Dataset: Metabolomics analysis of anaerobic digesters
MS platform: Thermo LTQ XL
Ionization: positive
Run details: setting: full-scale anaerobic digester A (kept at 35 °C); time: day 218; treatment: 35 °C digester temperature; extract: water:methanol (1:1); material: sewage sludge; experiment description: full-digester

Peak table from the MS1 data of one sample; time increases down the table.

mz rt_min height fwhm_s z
200.004 14.88 8.7e3 9 -
147.097 14.88 8.4e3 8 -
147.112 14.89 3.1e4 26 -
200.042 14.89 2.0e4 18 -
286.121 14.89 1.9e4 35 -
160.000 14.89 1.9e4 6 -
130.491 14.89 1.8e4 43 -
255.989 14.89 1.8e4 12 -
290.512 14.89 1.7e4 28 -
261.047 14.89 1.6e4 20 -
572.942 14.91 1.6e4 21 -
80.993 14.91 1.3e4 23 -
139.989 14.91 1.3e4 44 -
181.025 14.91 9.6e3 12 -
158.984 14.92 2.2e4 34 -
201.072 14.92 1.6e4 28 -
105.042 14.92 1.4e4 20 -
157.997 14.92 9.7e3 46 -
168.122 14.94 1.3e4 9 -
98.975 14.95 4.6e4 3 -
163.132 14.95 1.4e4 28 -
193.141 14.95 1.1e4 20 -
196.952 14.97 3.0e5 76 -
158.012 14.97 3.0e5 4 -
164.114 14.97 7.6e4 4 -
220.021 14.97 3.7e4 40 -
64.015 14.98 3.9e5 6 -
88.075 14.98 2.5e5 55 -
253.939 14.98 9.6e3 7 -
228.494 15.00 1.4e4 13 -
200.009 15.01 1.1e4 5 -
158.012 15.03 3.2e5 6 -
239.106 15.03 1.1e4 4 -
160.515 15.03 1.1e4 6 -
74.096 15.04 3.5e5 11 -
305.087 15.04 2.5e4 9 -
164.125 15.06 1.6e4 21 -
164.103 15.09 5.3e4 15 -
90.525 15.09 3.0e4 7 -
354.907 15.09 2.8e4 150 -
326.067 15.09 2.3e4 22 -
77.071 15.09 1.7e4 12 -
193.142 15.09 1.0e4 13 -
435.251 15.09 8.9e3 14 -
158.002 15.09 8.1e3 6 -
164.106 15.10 1.2e5 5 -
200.019 15.10 4.4e4 13 -
200.027 15.10 3.6e4 34 -
286.106 15.10 1.9e4 10 -
141.113 15.10 1.4e4 36 -
98.000 15.10 1.1e4 10 -
294.895 15.10 1.0e4 20 -
213.934 15.10 1.0e4 32 -
98.975 15.12 4.2e4 6 -
198.483 15.12 1.1e4 16 -
99.091 15.13 2.5e4 62 -
208.557 15.13 1.5e4 12 -
104.107 15.13 1.4e4 89 -
255.955 15.13 1.4e4 25 -
166.116 15.13 1.4e4 38 -
158.981 15.13 9.3e3 22 -
104.992 15.13 9.0e3 36 -
83.060 15.13 8.8e3 12 -
88.075 15.15 2.8e5 10 -
268.103 15.15 2.5e4 13 -
200.032 15.15 1.7e4 22 -
254.938 15.16 9.6e3 14 -
218.150 15.18 1.4e4 12 -
185.021 15.18 1.1e4 9 -
325.072 15.19 3.0e4 12 -
218.997 15.19 2.1e4 8 -
112.895 15.19 1.1e4 5 -
100.112 15.19 1.1e4 16 -
146.094 15.21 3.0e4 18 -
164.118 15.21 2.5e4 16 -
164.140 15.21 2.0e4 16 -
287.117 15.22 1.4e5 48 -
256.953 15.22 1.5e4 19 -
391.284 15.22 1.4e4 19 -
301.984 15.22 1.2e4 12 -
289.113 15.22 1.1e4 44 -
181.025 15.22 9.3e3 12 -
240.987 15.22 8.2e3 12 -
268.097 15.23 3.1e4 15 -
158.985 15.23 2.7e4 12 -
81.520 15.23 1.8e4 12 -
162.989 15.23 8.7e3 7 -
200.019 15.25 4.7e4 20 -
164.079 15.25 2.5e4 28 -
208.558 15.25 1.3e4 6 -
239.106 15.25 1.3e4 12 -
60.045 15.25 1.2e4 25 -
61.047 15.25 1.1e4 19 -
260.957 15.25 1.1e4 11 -
479.276 15.25 1.0e4 34 -
181.032 15.25 1.0e4 12 -
164.091 15.26 8.4e3 14 -
74.096 15.28 3.9e5 12 -
158.987 15.28 2.5e4 7 -
294.929 15.28 1.9e4 35 -
